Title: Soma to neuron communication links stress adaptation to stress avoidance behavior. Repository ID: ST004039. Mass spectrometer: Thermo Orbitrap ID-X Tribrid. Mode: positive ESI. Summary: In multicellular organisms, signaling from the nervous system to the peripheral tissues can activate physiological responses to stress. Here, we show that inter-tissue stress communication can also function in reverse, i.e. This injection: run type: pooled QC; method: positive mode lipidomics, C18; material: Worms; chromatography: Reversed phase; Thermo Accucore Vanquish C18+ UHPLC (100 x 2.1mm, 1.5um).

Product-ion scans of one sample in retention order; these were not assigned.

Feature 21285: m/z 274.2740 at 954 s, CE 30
**over 15%** 77.057 / 113.060 / 193.122 / 239.128 / 274.274

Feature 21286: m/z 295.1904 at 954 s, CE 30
**over 15%** 64.974 / 85.016 / 165.046 / 187.847 / 293.174

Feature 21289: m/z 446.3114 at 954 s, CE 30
**over 15%** 63.690 / 75.137 / 76.467 / 88.112 / 119.289 / 160.491 / 257.466 / 266.253 / 339.967

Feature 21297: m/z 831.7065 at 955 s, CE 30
**over 15%** 184.073

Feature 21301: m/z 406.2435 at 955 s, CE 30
**over 15%** 70.954 / 88.112 / 97.919 / 136.134 / 140.128 / 281.996 / 287.165 / 305.968 / 397.297

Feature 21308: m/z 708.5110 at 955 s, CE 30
**over 15%** 101.015 / 418.253 / 495.270 / 551.324 / 552.339 / 605.382 / 607.391 / 663.449
**up to 15%** 328.799

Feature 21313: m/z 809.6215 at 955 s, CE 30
**over 15%** 95.086 / 146.982 / 184.074 / 604.573 / 750.553

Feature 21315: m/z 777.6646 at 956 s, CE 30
**over 15%** 184.073 / 185.076
**up to 15%** 186.078

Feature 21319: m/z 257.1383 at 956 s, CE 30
**over 15%** 71.484 / 87.213 / 146.795

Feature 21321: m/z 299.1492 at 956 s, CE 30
**over 15%** 55.011 / 58.022 / 60.020 / 70.918 / 76.073 / 83.079 / 100.121 / 110.062 / 273.104 / 276.854

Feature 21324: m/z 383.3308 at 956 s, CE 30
**over 15%** 71.406 / 77.781 / 80.770 / 209.375 / 359.308 / 383.330

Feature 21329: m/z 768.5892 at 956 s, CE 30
**over 15%** 85.101 / 120.966 / 164.008 / 194.885 / 605.552 / 627.555 / 674.703

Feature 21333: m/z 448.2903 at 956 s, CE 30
**over 15%** 52.295 / 73.260 / 88.112 / 118.676 / 166.052 / 185.739 / 244.351

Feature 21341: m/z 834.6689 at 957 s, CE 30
**over 15%** 184.073
**up to 15%** 173.067 / 178.884 / 429.358 / 645.829

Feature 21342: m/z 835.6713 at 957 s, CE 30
**over 15%** 146.982 / 184.073 / 631.566 / 653.547 / 777.534
**up to 15%** 202.808 / 257.933 / 470.467 / 481.268 / 524.582

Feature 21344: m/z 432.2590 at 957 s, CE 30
**over 15%** 88.112 / 97.064 / 112.142 / 159.066 / 265.027

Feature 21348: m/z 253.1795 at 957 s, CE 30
**over 15%** 83.096 / 89.115 / 151.937 / 189.868

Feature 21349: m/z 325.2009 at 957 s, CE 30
**over 15%** 59.869 / 113.735 / 127.061 / 174.103 / 206.955 / 308.556

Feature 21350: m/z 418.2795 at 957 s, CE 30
**over 15%** 50.900 / 88.112 / 111.847 / 140.173

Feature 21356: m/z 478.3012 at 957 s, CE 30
**over 15%** 88.112
**up to 15%** 63.900 / 66.454 / 66.804 / 86.746 / 121.874

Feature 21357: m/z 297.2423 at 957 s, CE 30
**over 15%** 51.588 / 51.689 / 61.625 / 123.080 / 287.288

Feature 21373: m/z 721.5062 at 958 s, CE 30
**over 15%** 121.929 / 316.993 / 393.209

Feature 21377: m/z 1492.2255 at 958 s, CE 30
**over 15%** 184.073 / 612.568 / 736.563 / 795.632
**up to 15%** 213.856 / 309.142 / 435.909 / 444.770 / 605.545

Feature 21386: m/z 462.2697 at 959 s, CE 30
**over 15%** 59.060 / 88.112 / 102.128 / 163.086 / 273.789

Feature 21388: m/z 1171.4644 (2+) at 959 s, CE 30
**over 15%** 184.073 / 612.577 / 736.566 / 795.640
**up to 15%** 224.883 / 403.213 / 615.884 / 796.645 / 1854.859

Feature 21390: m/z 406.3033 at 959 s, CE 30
**over 15%** 51.080 / 88.112 / 127.876 / 397.799

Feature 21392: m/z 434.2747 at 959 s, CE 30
**over 15%** 54.655 / 57.519 / 88.112 / 94.699 / 282.434

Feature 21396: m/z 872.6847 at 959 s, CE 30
**over 15%** 184.073
**up to 15%** 252.067 / 277.183 / 814.627

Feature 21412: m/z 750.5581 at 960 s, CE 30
**over 15%** 88.112
**up to 15%** 103.909 / 121.985 / 150.051 / 526.235 / 590.647

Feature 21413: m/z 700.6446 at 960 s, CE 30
**over 15%** 113.060 / 591.135 / 613.729 / 627.158

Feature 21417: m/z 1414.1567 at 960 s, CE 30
**over 15%** 184.073 / 196.894 / 220.275 / 535.034 / 612.572 / 704.170 / 736.552

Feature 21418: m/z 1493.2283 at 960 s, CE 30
**over 15%** 184.074 / 201.200 / 303.093 / 612.567 / 613.571 / 736.564 / 737.568 / 795.638 / 796.636

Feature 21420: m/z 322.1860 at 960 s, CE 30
**over 15%** 89.652 / 185.215

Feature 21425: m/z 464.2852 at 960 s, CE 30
**over 15%** 55.081 / 74.096 / 260.009 / 365.212

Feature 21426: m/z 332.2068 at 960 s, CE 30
**over 15%** 54.360 / 55.113 / 75.354 / 80.541 / 124.518 / 167.177 / 256.000

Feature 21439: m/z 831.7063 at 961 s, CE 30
**over 15%** 122.110 / 184.073 / 185.075 / 250.252 / 265.914 / 507.156 / 699.548
**up to 15%** 222.898

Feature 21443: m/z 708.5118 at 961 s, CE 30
**over 15%** 495.266 / 551.328 / 607.392 / 663.456
**up to 15%** 288.233 / 439.201 / 463.439 / 496.267 / 552.329 / 608.390

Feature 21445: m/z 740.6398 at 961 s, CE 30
**over 15%** 164.008 / 184.071 / 375.222 / 697.508

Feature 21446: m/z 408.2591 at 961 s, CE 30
**over 15%** 68.679 / 71.368 / 83.379 / 243.707 / 318.492 / 322.817 / 355.909

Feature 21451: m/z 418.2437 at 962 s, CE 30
**over 15%** 59.060 / 74.097 / 87.043 / 88.112 / 102.128 / 254.186 / 266.111

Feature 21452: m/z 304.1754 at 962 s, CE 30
**over 15%** 54.504 / 59.926 / 70.049 / 85.799 / 93.538 / 100.324 / 131.100 / 132.516 / 164.594

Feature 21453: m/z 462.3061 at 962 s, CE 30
**over 15%** 88.112 / 97.065 / 102.128 / 309.682

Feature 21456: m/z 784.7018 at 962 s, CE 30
**over 15%** 88.112 / 116.074 / 184.072 / 250.252 / 266.247 / 338.844 / 478.023 / 643.568 / 644.566

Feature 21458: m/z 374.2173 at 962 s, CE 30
**over 15%** 62.590 / 88.112 / 137.410

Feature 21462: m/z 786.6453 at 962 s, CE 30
**over 15%** 184.073 / 238.253 / 250.253 / 588.571
**up to 15%** 251.258 / 268.263 / 356.351 / 576.570 / 590.587 / 606.582

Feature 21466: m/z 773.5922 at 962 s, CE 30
**over 15%** 184.073
**up to 15%** 632.569

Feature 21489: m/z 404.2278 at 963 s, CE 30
**over 15%** 83.898 / 88.112 / 99.043 / 102.127 / 205.997 / 266.277 / 335.816

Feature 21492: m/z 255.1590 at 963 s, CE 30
**over 15%** 53.409 / 67.865 / 85.156 / 102.302 / 109.102 / 148.773

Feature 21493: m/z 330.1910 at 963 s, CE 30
**over 15%** 55.515 / 88.112 / 107.440 / 146.471 / 173.774 / 305.065

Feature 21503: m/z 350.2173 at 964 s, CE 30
**over 15%** 62.200 / 70.594 / 70.730 / 77.131 / 125.724 / 144.763 / 262.613 / 337.663

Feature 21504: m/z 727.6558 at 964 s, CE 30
**over 15%** 132.757 / 196.693 / 271.666

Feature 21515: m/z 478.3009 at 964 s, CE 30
**over 15%** 88.112
**up to 15%** 59.060 / 102.127 / 404.422

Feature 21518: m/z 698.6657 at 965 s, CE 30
**over 15%** 219.985 / 224.817 / 264.803 / 307.853 / 330.913 / 369.946 / 403.045 / 571.944 / 652.976 / 669.273

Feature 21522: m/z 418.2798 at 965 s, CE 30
**over 15%** 59.060 / 88.112 / 182.138 / 337.004 / 360.968

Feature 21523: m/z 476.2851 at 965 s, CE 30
**over 15%** 108.806 / 110.404 / 122.670 / 213.969 / 252.023

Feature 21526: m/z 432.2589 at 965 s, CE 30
**over 15%** 57.949 / 60.972 / 88.112 / 108.848 / 115.031 / 162.176

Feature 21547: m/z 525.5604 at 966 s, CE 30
**over 15%** 86.050 / 89.060 / 125.877 / 133.086 / 223.784 / 301.372 / 327.203

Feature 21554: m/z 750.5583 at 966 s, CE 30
**over 15%** 88.112
**up to 15%** 135.020 / 184.073 / 212.073 / 250.254 / 450.382

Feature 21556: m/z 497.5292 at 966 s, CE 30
**over 15%** 57.070 / 59.060 / 71.086 / 85.101 / 89.059 / 97.101 / 214.980 / 299.811 / 348.798 / 405.466

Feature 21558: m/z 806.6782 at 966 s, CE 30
**over 15%** 184.073 / 185.077 / 186.078
**up to 15%** 86.096

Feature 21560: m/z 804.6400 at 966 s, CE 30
**over 15%** 184.073
**up to 15%** 86.096 / 185.077

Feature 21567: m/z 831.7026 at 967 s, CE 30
**over 15%** 184.073 / 250.253 / 576.571 / 588.572
**up to 15%** 238.253 / 268.263 / 356.353 / 413.328 / 606.586 / 768.641

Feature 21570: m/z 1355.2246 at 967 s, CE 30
**over 15%** 173.081 / 374.654 / 862.743 / 1238.993

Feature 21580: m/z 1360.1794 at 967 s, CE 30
**over 15%** 691.585
**up to 15%** 161.834 / 237.974 / 470.247 / 550.302 / 692.586 / 738.207 / 1034.604 / 1169.454

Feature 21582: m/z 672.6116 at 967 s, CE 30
**over 15%** 89.059 / 113.060 / 114.063 / 133.086

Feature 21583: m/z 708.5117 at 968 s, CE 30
**over 15%** 495.266 / 551.326 / 552.330 / 607.390 / 663.455
**up to 15%** 328.263 / 351.360 / 439.204 / 491.398 / 708.511

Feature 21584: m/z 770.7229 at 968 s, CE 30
**over 15%** 238.253 / 239.257 / 250.253 / 251.256 / 252.260 / 590.577
**up to 15%** 102.127 / 589.579 / 591.587 / 592.595

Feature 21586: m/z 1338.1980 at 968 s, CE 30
**over 15%** 173.082 / 216.999 / 540.740 / 557.734

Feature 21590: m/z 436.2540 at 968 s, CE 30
**over 15%** 71.085 / 149.023 / 167.034
**up to 15%** 314.918 / 332.204

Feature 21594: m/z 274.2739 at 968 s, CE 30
**over 15%** 88.312 / 239.128 / 274.273
**up to 15%** 57.668 / 64.293 / 207.159

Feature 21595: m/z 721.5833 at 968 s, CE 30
**over 15%** 85.101 / 275.719 / 287.805 / 382.789 / 579.560 / 580.562

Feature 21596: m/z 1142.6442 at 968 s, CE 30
**over 15%** 119.085 / 614.311
**up to 15%** 133.065 / 159.120

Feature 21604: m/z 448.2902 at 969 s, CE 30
**over 15%** 59.060 / 82.013 / 87.923 / 88.112 / 132.843 / 338.187 / 443.410

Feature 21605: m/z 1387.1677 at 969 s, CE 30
**over 15%** 256.054 / 491.254 / 577.554 / 974.665 / 1124.252

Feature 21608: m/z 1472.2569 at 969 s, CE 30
**over 15%** 184.073 / 236.891 / 246.312 / 325.273 / 555.717 / 577.556 / 615.570 / 616.575

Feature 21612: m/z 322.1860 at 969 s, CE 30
**over 15%** 64.541 / 74.117 / 110.679 / 149.861 / 213.858 / 244.787

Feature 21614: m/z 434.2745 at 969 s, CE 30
**over 15%** 88.112 / 93.000 / 115.077 / 124.876 / 142.841 / 365.775 / 384.963

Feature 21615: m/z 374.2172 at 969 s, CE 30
**over 15%** 50.789 / 54.449 / 55.094 / 88.112 / 91.388 / 105.800 / 109.066 / 113.766 / 178.704 / 210.038

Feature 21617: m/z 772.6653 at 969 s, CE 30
**over 15%** 184.073
**up to 15%** 631.565

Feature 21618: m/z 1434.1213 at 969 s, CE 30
**over 15%** 325.274 / 326.278 / 392.294 / 577.554
**up to 15%** 184.074 / 271.305 / 899.138

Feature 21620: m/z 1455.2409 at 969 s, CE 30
**over 15%** 268.121 / 739.563

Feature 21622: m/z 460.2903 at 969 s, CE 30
**over 15%** 59.060 / 62.036 / 88.112 / 102.128 / 119.086 / 159.065 / 311.679 / 383.315

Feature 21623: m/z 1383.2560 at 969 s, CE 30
**over 15%** 286.188 / 458.406 / 655.348

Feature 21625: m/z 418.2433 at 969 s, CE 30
**over 15%** 59.060 / 61.978 / 88.112 / 97.064

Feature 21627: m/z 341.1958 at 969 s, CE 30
**over 15%** 61.958 / 70.044 / 141.911 / 209.077

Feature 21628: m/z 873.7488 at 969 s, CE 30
**over 15%** 92.495 / 116.290 / 343.460 / 352.195 / 552.741

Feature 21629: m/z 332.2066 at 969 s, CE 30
**over 15%** 88.112 / 90.289 / 101.900 / 241.641 / 250.465

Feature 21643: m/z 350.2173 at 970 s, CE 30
**over 15%** 64.103 / 92.699 / 113.055 / 246.001 / 279.119 / 294.407

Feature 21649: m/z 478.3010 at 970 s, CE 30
**over 15%** 88.112
**up to 15%** 53.037 / 217.602 / 423.533

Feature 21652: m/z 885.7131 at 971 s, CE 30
**over 15%** 121.065 / 146.982 / 179.862 / 312.873 / 637.210 / 703.567

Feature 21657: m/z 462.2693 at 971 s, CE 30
**over 15%** 53.131 / 67.857 / 88.112 / 94.815 / 102.128 / 345.519 / 402.517

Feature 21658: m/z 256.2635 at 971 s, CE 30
**over 15%** 111.044 / 256.263
**up to 15%** 211.769

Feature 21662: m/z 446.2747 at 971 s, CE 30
**over 15%** 59.060 / 88.112 / 102.128 / 250.309

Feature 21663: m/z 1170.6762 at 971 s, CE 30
**over 15%** 135.148 / 141.109 / 149.918 / 275.824 / 367.380 / 531.228 / 613.304 / 695.384

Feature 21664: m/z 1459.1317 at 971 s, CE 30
**over 15%** 183.210 / 184.073 / 405.074 / 577.558 / 874.689 / 1003.947

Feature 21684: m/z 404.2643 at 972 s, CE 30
**over 15%** 54.627 / 57.323 / 84.220 / 88.112 / 102.127 / 135.233 / 137.649 / 342.858

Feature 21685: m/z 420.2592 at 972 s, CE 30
**over 15%** 52.863 / 88.112 / 97.065 / 110.374 / 117.997 / 225.682

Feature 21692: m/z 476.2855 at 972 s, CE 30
**over 15%** 59.060 / 64.967 / 88.112 / 89.086 / 102.127

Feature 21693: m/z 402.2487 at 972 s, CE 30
**over 15%** 88.112 / 207.816 / 241.801 / 278.890 / 331.359

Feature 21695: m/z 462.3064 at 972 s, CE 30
**over 15%** 88.112 / 97.065 / 102.128 / 116.874
